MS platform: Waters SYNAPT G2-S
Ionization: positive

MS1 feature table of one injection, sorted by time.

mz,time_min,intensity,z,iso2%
396.542,15.83,3.5e2,-,-
445.578,15.85,2.5e2,-,-
488.268,15.85,2.9e2,-,-
171.147,15.86,2.4e2,-,-
279.091,15.87,4.2e2,-,-
125.985,15.88,3.7e2,-,-
97.968,15.89,2.9e2,-,-
126.970,15.89,2.6e2,-,-
113.963,15.91,4.0e2,-,-
139.987,15.92,2.1e2,-,-
437.972,15.93,2.1e2,-,-
115.957,15.93,2.4e2,-,-
411.520,15.94,2.8e2,-,-
445.575,15.94,2.2e2,-,-
410.019,15.94,2.9e2,-,-
459.591,15.96,2.7e2,-,-
428.465,15.96,2.5e2,-,-
455.562,15.97,2.3e2,-,-
437.468,15.98,4.2e2,-,-
115.956,16.00,3.6e2,-,-
412.015,16.00,2.7e2,-,-
136.060,16.01,2.6e2,-,-
397.039,16.04,2.9e2,-,-
131.929,16.05,2.4e2,-,-
821.030,16.05,2.4e2,-,-
240.228,16.07,2.9e2,-,-
97.968,16.08,2.7e2,-,-
113.963,16.09,4.0e2,-,-
396.541,16.09,4.0e2,-,-
422.996,16.11,2.7e2,-,-
397.040,16.11,2.2e2,-,-
98.961,16.14,3.7e2,-,-
171.148,16.14,2.5e2,-,-
137.986,16.15,4.5e2,-,-
411.012,16.15,4.8e2,2,-
437.975,16.15,3.2e2,-,-
414.297,16.16,3.2e2,-,-
104.008,16.16,2.5e2,-,-
394.000,16.17,2.3e2,-,-
115.956,16.17,2.9e2,-,-
890.145,16.17,2.4e2,-,-
240.227,16.17,2.2e2,-,-
422.995,16.18,2.6e2,-,-
410.019,16.18,4.0e2,-,-
113.964,16.18,3.3e2,-,-
170.096,16.18,2.2e2,-,-
240.229,16.22,2.3e2,-,-
97.968,16.22,2.8e2,-,-
411.518,16.22,2.2e2,-,-
125.985,16.26,2.6e2,-,-
136.061,16.26,2.9e2,-,-
459.591,16.27,2.5e2,-,-
821.017,16.28,2.8e2,-,-
113.964,16.28,4.6e2,-,-
428.034,16.29,2.1e2,-,-
410.015,16.29,2.2e2,-,-
115.957,16.30,2.1e2,-,-
171.147,16.31,2.6e2,-,-
131.928,16.31,2.2e2,-,-
279.091,16.32,4.3e2,-,-
98.961,16.33,2.8e2,-,-
411.517,16.34,2.7e2,-,-
402.010,16.35,2.6e2,-,-
410.020,16.35,2.7e2,-,-
115.957,16.36,3.2e2,-,-
136.061,16.37,2.4e2,-,-
139.986,16.37,3.5e2,-,-
141.958,16.37,2.5e2,-,-
422.994,16.38,2.3e2,-,-
98.962,16.40,4.2e2,-,-
126.971,16.40,2.2e2,-,-
136.061,16.40,3.0e2,-,-
397.041,16.40,2.2e2,-,-
113.964,16.41,2.9e2,-,-
414.294,16.42,2.9e2,-,-
821.024,16.43,2.3e2,-,-
125.986,16.43,2.6e2,-,-
412.017,16.44,2.4e2,-,-
97.968,16.44,2.4e2,-,-
394.000,16.44,2.3e2,-,-
115.956,16.44,2.3e2,-,-
411.516,16.45,3.9e2,-,-
414.296,16.48,2.4e2,-,-
113.963,16.49,2.8e2,-,-
142.965,16.49,2.2e2,-,-
410.021,16.50,3.0e2,-,-
97.968,16.53,2.7e2,-,-
513.235,16.53,2.5e2,-,-
412.014,16.53,2.4e2,-,-
125.985,16.56,2.4e2,-,-
437.472,16.58,4.3e2,2,-
397.039,16.58,2.4e2,2,-
821.027,16.59,2.8e2,-,-
397.043,16.60,3.3e2,-,-
139.986,16.60,2.7e2,-,-
437.472,16.60,5.2e2,-,-
411.517,16.62,4.0e2,-,-
402.013,16.62,2.8e2,-,-
473.605,16.62,2.6e2,-,-
240.229,16.63,2.2e2,-,-
113.963,16.63,3.6e2,-,-
437.972,16.63,3.5e2,-,-
445.576,16.63,2.9e2,-,-
214.914,16.63,2.2e2,-,-
136.060,16.66,2.6e2,-,-
125.986,16.66,3.0e2,-,-
115.957,16.66,2.9e2,-,-
97.968,16.71,2.4e2,-,-
272.256,16.72,3.3e2,-,-
411.518,16.72,2.2e2,-,-
104.008,16.74,2.4e2,-,-
136.060,16.75,4.6e2,-,-
133.928,16.75,2.1e2,-,-
411.514,16.76,3.4e2,-,-
171.147,16.77,2.2e2,-,-
126.971,16.77,2.7e2,-,-
279.093,16.79,3.1e2,-,-
139.987,16.80,2.9e2,-,-
279.091,16.81,4.1e2,-,-
171.147,16.81,3.0e2,-,-
113.962,16.81,3.5e2,-,-
402.006,16.81,2.8e2,-,-
125.985,16.81,2.5e2,-,-
131.929,16.81,2.2e2,-,-
437.472,16.81,4.9e2,-,-
97.968,16.81,2.6e2,-,-
115.957,16.82,2.9e2,-,-
412.015,16.83,2.7e2,-,-
422.994,16.84,2.2e2,2,-
459.588,16.84,2.2e2,-,-
97.968,16.84,2.4e2,-,-
98.961,16.85,3.1e2,-,-
411.516,16.85,2.5e2,-,-
437.474,16.85,3.4e2,-,-
410.019,16.85,2.4e2,-,-
115.956,16.85,2.6e2,-,-
104.007,16.86,2.2e2,-,-
136.061,16.86,2.8e2,-,-
437.972,16.89,2.5e2,-,-
821.024,16.92,2.6e2,-,-
411.515,16.92,2.4e2,-,-
136.061,16.93,2.8e2,-,-
104.008,16.93,2.4e2,-,-
98.961,16.95,3.2e2,-,-
113.963,16.95,4.5e2,-,-
279.094,16.96,2.9e2,-,-
459.591,16.97,2.9e2,-,-
411.516,16.98,2.4e2,-,-
139.987,16.99,3.4e2,-,-
113.963,16.99,3.2e2,-,-
125.985,16.99,2.6e2,-,-
97.969,16.99,2.4e2,-,-
411.016,17.00,4.9e2,-,-
459.587,17.00,2.3e2,-,-
411.518,17.01,3.1e2,-,-
136.061,17.01,2.3e2,-,-
115.957,17.02,3.2e2,-,-
437.975,17.03,2.9e2,-,-
821.025,17.03,2.2e2,-,-
125.985,17.04,3.3e2,-,-
230.247,17.05,3.7e2,-,-
411.519,17.05,2.6e2,-,-
411.513,17.05,2.2e2,-,-
412.019,17.07,2.4e2,-,-
113.963,17.07,3.8e2,-,-
139.987,17.07,2.3e2,-,-
97.968,17.08,2.4e2,-,-
136.061,17.10,2.7e2,-,-
125.986,17.11,2.6e2,-,-
136.061,17.11,2.5e2,-,-
411.516,17.14,2.4e2,-,-
410.020,17.15,2.7e2,-,-
422.994,17.15,2.3e2,-,-
115.957,17.16,3.1e2,-,-
513.232,17.16,2.3e2,-,-
98.961,17.17,3.3e2,-,-
288.287,17.19,3.9e2,-,-
171.148,17.19,2.4e2,-,-
412.013,17.20,2.6e2,-,-
97.968,17.20,2.5e2,-,-
139.987,17.20,2.6e2,-,-
411.515,17.21,3.1e2,-,-
437.473,17.21,4.1e2,-,-
459.586,17.21,2.3e2,2,-
373.270,17.23,4.9e2,1,-
411.519,17.23,3.5e2,2,-
355.259,17.23,4.6e2,-,-
115.957,17.24,2.7e2,-,-
269.094,17.25,2.2e2,-,-
437.469,17.26,5.1e2,-,-
125.985,17.26,2.7e2,-,-
422.994,17.26,2.9e2,-,-
98.961,17.28,2.7e2,-,-
269.098,17.28,2.2e2,-,-
230.246,17.28,4.0e2,-,-
397.042,17.28,2.8e2,-,-
139.986,17.28,2.4e2,-,-
113.963,17.31,4.1e2,-,-
345.279,17.32,4.9e2,-,-
341.090,17.32,2.2e2,-,-
